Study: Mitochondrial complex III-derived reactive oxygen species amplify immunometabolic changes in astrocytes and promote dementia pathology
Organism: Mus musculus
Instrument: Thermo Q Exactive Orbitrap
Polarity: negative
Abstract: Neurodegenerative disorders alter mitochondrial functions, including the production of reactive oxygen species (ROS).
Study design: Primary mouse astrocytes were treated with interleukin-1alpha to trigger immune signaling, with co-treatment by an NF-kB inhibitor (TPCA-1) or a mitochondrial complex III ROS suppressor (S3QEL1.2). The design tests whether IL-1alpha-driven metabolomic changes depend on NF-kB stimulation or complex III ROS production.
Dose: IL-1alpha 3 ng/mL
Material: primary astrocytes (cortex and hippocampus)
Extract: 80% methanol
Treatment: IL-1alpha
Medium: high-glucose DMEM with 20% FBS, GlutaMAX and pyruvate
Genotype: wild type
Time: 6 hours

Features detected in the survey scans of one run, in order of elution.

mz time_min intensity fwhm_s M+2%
385.074 6.61 4.5e4 7 -
158.046 6.63 2.6e5 15 -
530.098 6.63 7.7e4 17 32
255.029 6.63 7.6e4 11 -
201.018 6.63 6.3e4 26 -
277.011 6.63 5.5e4 14 -
552.092 6.63 5.2e4 16 -
211.061 6.63 3.0e4 14 -
470.089 6.65 1.5e5 19 16
193.033 6.65 5.1e4 11 -
164.126 6.65 4.8e4 16 -
72.009 6.65 3.3e4 38 -
195.041 6.65 2.5e4 43 -
249.049 6.67 1.5e5 20 -
261.038 6.67 6.7e4 15 -
635.155 6.67 4.3e4 14 -
286.067 6.67 3.4e4 15 -
717.158 6.67 2.9e4 11 -
107.050 6.69 1.9e5 17 -
282.039 6.69 8.4e4 15 -
364.042 6.69 4.8e4 17 -
262.048 6.69 4.6e4 15 -
575.147 6.69 4.4e4 11 -
486.063 6.69 2.8e4 11 -
172.830 6.69 2.7e4 50 -
411.141 6.71 2.3e5 10 13
165.069 6.71 1.5e5 15 -
493.144 6.71 9.5e4 12 -
186.041 6.71 7.6e4 16 -
260.059 6.71 5.4e4 12 -
328.077 6.71 5.1e4 15 -
122.025 6.73 3.7e5 13 -
448.095 6.73 1.5e5 17 26
351.132 6.73 1.3e5 14 -
553.152 6.73 5.6e4 11 -
404.060 6.73 3.6e4 18 -
132.057 6.73 3.4e4 71 -
292.067 6.73 3.4e4 10 -
252.087 6.73 2.7e4 11 -
334.078 6.75 5.8e4 11 -
134.036 6.75 3.7e4 296 -
309.084 6.75 3.3e4 11 -
180.030 6.75 3.1e4 73 -
164.053 6.75 2.9e4 7 -
138.970 6.75 2.5e4 65 -
146.082 6.75 2.5e4 9 -
222.030 6.77 1.7e5 20 -
222.077 6.77 7.1e4 15 -
224.027 6.77 4.9e4 23 -
164.085 6.77 3.4e4 13 -
267.090 6.79 8.3e4 12 -
379.143 6.79 3.2e4 11 -
416.081 6.79 2.8e4 7 -
127.999 6.79 2.7e4 73 -
234.975 6.81 1.5e5 6 -
112.052 6.81 7.3e4 6 -
231.978 6.81 7.2e4 6 -
201.016 6.81 6.9e4 18 -
236.971 6.81 6.1e4 6 -
309.058 6.81 6.0e4 15 -
201.035 6.81 5.8e4 50 -
98.949 6.81 4.6e4 10 -
391.060 6.81 4.5e4 12 -
145.098 6.81 4.4e4 17 -
122.072 6.81 3.9e4 18 -
173.104 6.81 3.4e4 16 -
274.070 6.81 3.1e4 9 -
145.062 6.81 3.1e4 6 -
148.052 6.81 2.6e4 15 -
169.011 6.83 1.9e5 15 -
229.020 6.85 3.6e5 15 14
311.023 6.85 9.6e4 13 -
87.006 6.85 7.0e4 17 -
371.032 6.85 4.0e4 11 -
187.061 6.85 3.2e4 29 -
459.159 6.85 2.6e4 5 -
130.081 6.87 2.9e5 13 -
130.051 6.87 1.2e5 10 -
317.148 6.87 8.3e4 10 -
377.156 6.87 7.0e4 10 -
168.999 6.87 5.4e4 18 -
257.015 6.87 3.8e4 10 -
197.007 6.87 3.5e4 9 -
122.036 6.89 2.9e4 212 -
393.026 6.89 2.8e4 11 -
203.056 6.89 2.5e4 43 -
275.073 6.91 3.4e4 7 -
344.132 6.91 3.1e4 11 -
145.014 6.91 2.6e4 94 -
485.183 6.93 7.1e4 12 -
143.021 6.93 4.8e4 205 -
228.064 6.93 4.5e4 15 -
120.057 6.93 3.4e4 131 -
162.056 6.93 2.7e4 109 -
101.024 6.95 3.6e5 6 -
131.084 6.95 2.5e5 13 -
188.046 6.95 2.2e5 16 -
283.164 6.95 1.9e5 12 -
215.064 6.95 1.8e5 18 -
343.172 6.95 1.7e5 11 -
160.061 6.95 1.6e5 13 -
189.034 6.95 1.5e5 11 -
158.118 6.95 1.1e5 11 -
248.054 6.95 8.0e4 21 -
208.934 6.95 6.2e4 16 -
226.075 6.95 6.0e4 13 -
110.976 6.95 5.6e4 15 -
202.108 6.95 4.1e4 19 -
287.054 6.95 3.7e4 18 -
250.052 6.95 3.7e4 29 -
568.188 6.95 3.1e4 5 -
475.214 6.95 3.1e4 7 -
507.177 6.95 3.0e4 6 -
195.033 6.95 2.8e4 12 -
218.139 6.95 2.7e4 5 -
130.094 6.97 1.7e5 13 -
130.126 6.97 1.4e5 12 -
170.079 6.97 1.1e5 15 -
121.944 6.97 7.4e4 23 -
425.175 6.97 5.6e4 10 -
294.093 6.97 3.3e4 15 -
262.129 6.97 3.0e4 7 -
486.143 6.97 2.8e4 7 -
130.091 6.99 3.8e5 12 -
190.043 6.99 6.8e4 16 -
649.189 6.99 3.4e4 11 -
151.007 6.99 3.0e4 16 -
345.097 6.99 2.5e4 8 -
274.024 7.01 1.2e5 12 -
180.033 7.01 5.3e4 12 -
214.015 7.03 1.0e5 17 -
213.093 7.03 7.0e4 16 -
217.108 7.03 5.4e4 17 -
285.089 7.03 5.1e4 11 -
356.027 7.03 4.8e4 13 -
216.990 7.03 4.4e4 13 -
189.971 7.03 3.8e4 12 -
168.836 7.03 3.7e4 43 -
173.045 7.03 2.5e4 125 -
153.994 7.03 2.5e4 13 -
213.186 7.03 2.5e4 24 -
165.076 7.05 3.2e5 10 -
201.053 7.05 5.4e4 12 -
225.098 7.05 4.9e4 15 -
133.050 7.07 1.5e5 16 -
137.987 7.07 1.1e5 84 -
254.080 7.09 3.5e5 15 35
170.997 7.09 2.9e4 43 -
176.093 7.11 2.3e5 13 -
437.213 7.11 9.7e4 12 -
201.015 7.11 7.0e4 15 -
207.077 7.11 5.5e4 13 -
146.082 7.11 5.1e4 17 -
114.936 7.11 4.1e4 78 -
321.080 7.11 4.0e4 12 -
219.101 7.11 3.9e4 10 -
244.099 7.11 3.7e4 12 -
180.067 7.11 2.6e4 34 -
147.946 7.11 2.5e4 104 -
101.024 7.13 3.8e5 15 -
300.106 7.13 2.2e5 11 -
117.056 7.13 2.2e5 24 -
300.093 7.13 1.4e5 24 13
322.077 7.13 1.1e5 16 -
382.109 7.13 4.6e4 11 -
360.115 7.13 4.3e4 12 -
249.055 7.13 4.2e4 17 -
507.043 7.13 4.0e4 9 -
464.099 7.13 3.0e4 10 -
303.081 7.13 2.9e4 7 -
382.096 7.16 1.1e5 11 -
218.114 7.16 6.6e4 13 -
190.051 7.16 3.8e4 22 -
316.080 7.16 3.5e4 10 -
276.061 7.16 3.1e4 10 -
168.041 7.16 2.8e4 18 -
141.012 7.16 2.7e4 12 -
267.073 7.18 2.8e5 16 -
218.117 7.18 2.6e4 7 -
162.031 7.18 2.6e4 24 -
340.987 7.20 3.1e4 75 -
138.987 7.22 6.9e4 244 -
201.035 7.22 6.7e4 16 -
133.041 7.22 4.1e4 72 -
175.061 7.22 3.3e4 16 -
232.975 7.24 3.6e4 11 -
188.010 7.24 3.5e4 122 -
138.030 7.26 5.1e4 49 -
274.103 7.26 3.6e4 17 -
140.046 7.26 2.7e4 56 -
130.082 7.28 3.7e5 15 -
283.164 7.28 1.6e5 16 -
132.868 7.28 3.6e4 79 -
160.907 7.28 3.4e4 11 -
156.912 7.30 1.7e5 18 -
343.172 7.30 1.7e5 11 14
436.104 7.30 1.5e5 36 -
170.079 7.30 1.0e5 15 -
485.184 7.30 6.5e4 14 28
567.187 7.30 6.1e4 15 -
425.175 7.30 4.6e4 12 -
370.075 7.30 3.6e4 37 -
275.073 7.30 2.9e4 17 -
414.110 7.32 2.1e5 21 28
496.113 7.32 1.4e5 32 29
518.107 7.32 6.2e4 34 -
228.064 7.32 5.9e4 14 -
330.057 7.32 4.0e4 17 -
294.093 7.32 3.7e4 15 -
258.083 7.32 3.6e4 13 -
188.056 7.32 3.2e4 37 -
452.078 7.32 3.1e4 29 -
167.931 7.32 2.5e4 11 -
578.116 7.34 6.7e4 30 32
227.092 7.34 6.5e4 15 -
82.954 7.34 4.7e4 15 -
649.189 7.34 4.3e4 14 -
149.035 7.34 3.2e4 40 -
310.054 7.34 2.6e4 16 -
148.007 7.36 1.0e5 12 -
568.188 7.36 3.7e4 10 -
627.194 7.36 2.8e4 10 -
450.077 7.36 2.8e4 15 -
154.062 7.36 2.6e4 40 -
170.020 7.36 2.5e4 11 -
136.051 7.38 2.8e4 39 -
254.948 7.40 2.9e4 35 -
162.042 7.42 2.6e4 14 -
169.062 7.44 7.4e4 19 -
269.013 7.44 3.9e4 41 -
112.040 7.46 1.9e5 51 -
121.050 7.48 3.7e5 15 -
122.025 7.48 3.7e5 50 -
190.072 7.48 1.9e5 14 -
189.007 7.48 4.7e4 34 -
225.024 7.48 4.1e4 13 -
159.015 7.48 2.8e4 29 -
365.031 7.51 3.1e5 108 -
238.989 7.51 5.5e4 51 -
237.992 7.51 4.3e4 67 -
531.004 7.51 2.6e4 13 -
447.034 7.53 8.2e4 24 -
301.026 7.53 4.5e4 42 -
141.023 7.53 3.1e4 58 -
262.093 7.53 3.1e4 24 -
285.033 7.53 3.0e4 36 -
201.035 7.55 7.5e4 31 -
367.028 7.55 4.0e4 27 -
487.046 7.55 2.9e4 28 -
383.029 7.55 2.6e4 39 -
592.014 7.57 3.0e4 8 -
326.124 7.59 6.4e4 14 -
201.016 7.61 7.7e4 54 -
201.017 7.61 7.5e4 6 -
380.005 7.61 3.1e4 34 -
196.028 7.63 2.0e5 14 -
487.105 7.63 5.5e4 18 -
205.089 7.63 2.6e4 9 -
427.097 7.65 1.3e5 19 -
216.087 7.65 1.2e5 24 -
367.088 7.65 4.4e4 18 -
201.033 7.65 4.2e4 28 -
569.108 7.65 4.1e4 16 -
203.072 7.65 3.8e4 15 -
261.041 7.65 3.3e4 15 -
203.091 7.65 2.7e4 14 -
163.051 7.65 2.5e4 60 -
345.094 7.67 3.1e5 16 14
509.100 7.67 4.8e4 16 -
225.064 7.67 3.3e4 15 -
143.054 7.67 2.6e4 63 -
192.070 7.67 2.6e4 11 -
163.061 7.67 2.5e4 41 -
429.154 7.67 2.5e4 8 -
285.085 7.70 3.1e5 16 -
222.098 7.70 9.5e4 14 -
283.078 7.70 9.4e4 15 -
256.059 7.70 9.4e4 14 -
242.078 7.70 8.7e4 14 -
223.082 7.70 7.1e4 16 -
178.018 7.70 5.5e4 15 -
147.066 7.70 4.2e4 15 -
301.059 7.70 3.8e4 16 -
515.071 7.70 3.6e4 18 -
307.067 7.70 2.6e4 16 -
489.162 7.70 2.6e4 8 -
372.058 7.72 2.6e5 14 -
432.066 7.72 1.2e5 15 32
201.017 7.72 7.4e4 6 -
434.123 7.72 7.2e4 11 -
379.085 7.72 6.2e4 10 -
285.094 7.72 4.6e4 16 -
116.050 7.72 4.5e4 15 -
207.999 7.72 4.1e4 15 -
516.126 7.72 3.4e4 10 -
204.079 7.72 3.3e4 15 -
258.056 7.72 3.2e4 14 -
202.119 7.72 3.0e4 13 -
233.021 7.74 1.4e5 14 -
454.061 7.74 1.0e5 15 -
319.076 7.74 9.2e4 11 -
100.040 7.74 7.5e4 21 -
149.043 7.74 6.2e4 11 -
258.074 7.74 6.2e4 10 -
188.036 7.74 5.7e4 14 -
292.140 7.74 5.2e4 18 -
150.023 7.74 4.5e4 10 -
114.936 7.74 4.3e4 40 -
374.115 7.74 2.8e4 8 -
235.953 7.74 2.6e4 15 -
292.052 7.76 1.2e5 15 -
206.002 7.76 1.1e5 16 -
374.054 7.76 5.2e4 11 -
266.011 7.76 4.1e4 11 -
536.064 7.76 2.6e4 16 -
574.078 7.76 2.6e4 14 -
461.088 7.76 2.5e4 5 -
514.069 7.78 7.3e4 16 -
148.050 7.78 5.1e4 11 -
215.032 7.78 4.1e4 14 -
350.109 7.78 3.1e4 14 -
220.082 7.78 2.8e4 29 -
516.067 7.78 2.6e4 13 -
138.031 7.80 5.5e4 23 -
596.073 7.80 3.7e4 19 -
199.072 7.80 3.2e4 26 -
194.906 7.82 9.8e4 98 -
142.025 7.84 3.1e4 56 -
148.051 7.84 2.8e4 13 -
199.037 7.86 6.3e4 13 -
320.066 7.86 4.7e4 11 -
145.025 7.88 3.0e4 57 -
158.061 7.90 2.9e4 20 -
187.032 7.93 6.5e4 10 -
314.028 7.93 5.2e4 22 -
270.975 7.95 7.0e4 17 -
260.963 7.95 6.6e4 106 -
206.991 7.95 6.4e4 17 -
375.044 7.95 5.7e4 20 -
263.023 7.95 3.6e4 16 -
133.052 7.95 3.3e4 41 -
613.006 7.95 3.3e4 11 -
208.988 7.95 3.3e4 14 -
234.010 7.95 3.2e4 16 -
293.054 7.95 2.6e4 7 -
89.047 7.97 1.9e5 12 -
403.058 7.97 1.1e5 14 33
89.036 7.97 7.5e4 6 -
455.050 7.97 6.1e4 15 -
138.031 7.97 5.5e4 19 -
374.048 7.97 5.2e4 20 -
253.030 7.97 4.5e4 17 -
283.068 7.97 4.4e4 17 -
133.031 7.97 4.0e4 21 -
253.018 7.97 3.7e4 15 -
211.008 7.97 3.6e4 12 -
509.040 7.97 3.5e4 22 -
274.112 7.97 3.1e4 6 -
673.014 7.97 3.1e4 14 -
569.050 7.97 3.1e4 12 -
247.013 7.97 2.5e4 12 -
89.019 7.99 1.6e5 12 -
89.030 7.99 1.2e5 15 -
89.033 7.99 1.0e5 7 -
172.015 7.99 9.4e4 19 -
373.060 7.99 7.1e4 11 -
89.014 7.99 6.5e4 10 -
192.998 7.99 6.0e4 20 -
591.013 7.99 5.2e4 25 -
315.024 7.99 5.2e4 22 -
128.072 7.99 4.9e4 99 -
477.031 7.99 4.8e4 14 -
287.989 7.99 3.9e4 20 -
208.983 7.99 3.3e4 11 -
115.021 8.01 2.6e5 16 -
291.057 8.01 2.2e5 10 -
179.056 8.01 1.7e5 14 -
288.986 8.01 1.5e5 19 -
221.012 8.01 1.3e5 15 -
395.041 8.01 8.2e4 19 -
114.024 8.01 6.9e4 14 -
126.998 8.01 2.9e4 9 -
343.049 8.03 2.3e5 12 -
129.017 8.03 1.7e5 20 -
71.014 8.03 7.3e4 17 -
146.983 8.03 7.2e4 16 -
174.002 8.03 4.9e4 15 -
329.013 8.03 3.8e4 20 -
592.013 8.03 3.6e4 11 -
456.052 8.03 3.0e4 10 -
925.706 8.03 2.8e4 10 -
145.014 8.03 2.6e4 29 -
116.072 8.05 3.8e5 10 -
146.082 8.05 1.8e5 14 -
373.047 8.05 1.5e5 22 -
507.042 8.05 1.2e5 22 -
125.001 8.05 9.4e4 15 -
395.029 8.05 8.5e4 21 -
315.036 8.05 6.2e4 21 -
201.057 8.05 4.8e4 11 -
